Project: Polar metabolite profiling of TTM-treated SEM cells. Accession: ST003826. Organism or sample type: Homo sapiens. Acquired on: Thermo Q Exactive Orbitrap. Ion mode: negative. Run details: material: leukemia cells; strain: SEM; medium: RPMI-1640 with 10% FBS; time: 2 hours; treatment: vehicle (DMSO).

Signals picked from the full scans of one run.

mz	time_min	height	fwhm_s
164.017	3.87	6.2e6	40
353.974	3.95	6.1e6	8
261.973	3.95	5.1e6	14
110.991	3.97	6.1e7	7
257.970	3.99	2.8e7	83
257.959	3.99	5.1e6	21
230.989	4.00	3.9e7	85
139.989	4.00	3.0e7	5
257.967	4.00	2.5e7	85
394.986	4.00	1.3e7	13
350.975	4.02	3.7e8	88
174.983	4.02	7.3e6	11
398.966	4.06	8.3e6	72
273.976	4.08	7.5e7	85
122.991	4.08	7.1e7	33
138.019	4.08	3.0e7	43
170.995	4.08	1.6e7	83
188.983	4.08	4.1e6	72
394.954	4.10	2.9e7	14
175.009	4.10	7.0e6	67
172.022	4.16	1.3e7	79
216.978	4.18	1.1e7	82
215.994	4.18	8.5e6	80
212.017	4.18	3.8e6	26
140.981	4.20	2.4e7	63
217.986	4.20	1.5e7	82
197.480	4.20	9.6e6	66
154.996	4.20	5.9e6	23
275.979	4.22	7.8e7	87
394.986	4.22	1.4e7	7
309.984	4.22	9.3e6	80
87.996	4.22	6.3e6	36
305.969	4.22	6.1e6	67
197.982	4.22	4.7e6	24
205.973	4.22	4.7e6	25
173.006	4.22	3.6e6	24
169.991	4.23	2.1e8	85
153.992	4.25	1.2e7	32
304.977	4.25	9.5e6	72
260.968	4.25	4.4e6	31
153.992	4.27	1.2e7	66
244.973	4.27	1.1e7	80
189.991	4.27	5.5e6	79
232.985	4.27	4.7e6	48
151.981	4.29	9.3e6	52
262.988	4.29	5.4e6	14
258.984	4.31	5.0e8	85
110.991	4.31	7.1e7	28
261.980	4.31	3.1e7	84
242.981	4.31	2.4e7	83
230.981	4.31	1.1e7	82
257.999	4.31	1.0e7	82
201.991	4.31	9.0e6	84
134.007	4.31	4.6e6	38
201.020	4.31	4.4e6	55
202.986	4.31	4.0e6	67
228.996	4.31	3.8e6	61
231.989	4.33	3.6e7	83
232.973	4.33	3.3e7	84
106.996	4.33	1.2e7	56
204.978	4.33	1.0e7	72
152.989	4.37	2.7e8	102
138.019	4.37	3.5e7	7
227.004	4.37	2.7e7	82
201.001	4.37	5.8e6	43
790.970	4.37	4.8e6	18
153.988	4.37	3.8e6	47
257.981	4.39	3.7e9	85
259.977	4.39	3.3e8	85
122.991	4.39	7.6e7	25
351.978	4.39	5.1e7	83
139.989	4.39	3.8e7	40
277.975	4.39	9.5e6	79
228.978	4.39	6.2e6	79
259.984	4.41	4.1e8	85
233.981	4.41	3.0e7	83
205.986	4.41	2.6e7	83
212.983	4.41	7.3e6	32
301.010	4.43	1.0e7	78
394.930	4.43	1.0e7	28
261.973	4.43	4.0e6	30
154.984	4.45	1.3e7	76
185.968	4.45	7.2e6	22
124.986	4.45	4.7e6	53
138.986	4.46	5.1e8	85
197.986	4.46	2.3e8	89
196.978	4.46	7.9e7	84
199.009	4.46	2.2e7	84
123.986	4.46	4.4e6	37
162.002	4.48	6.8e6	55
232.992	4.48	5.2e6	79
303.974	4.50	6.3e7	85
213.991	4.50	2.6e7	82
138.988	4.50	6.0e6	30
307.003	4.50	4.4e6	13
139.023	4.50	4.2e6	33
274.979	4.52	1.2e7	80
277.995	4.52	1.1e7	75
135.986	4.52	8.0e6	107
110.991	4.54	6.6e7	5
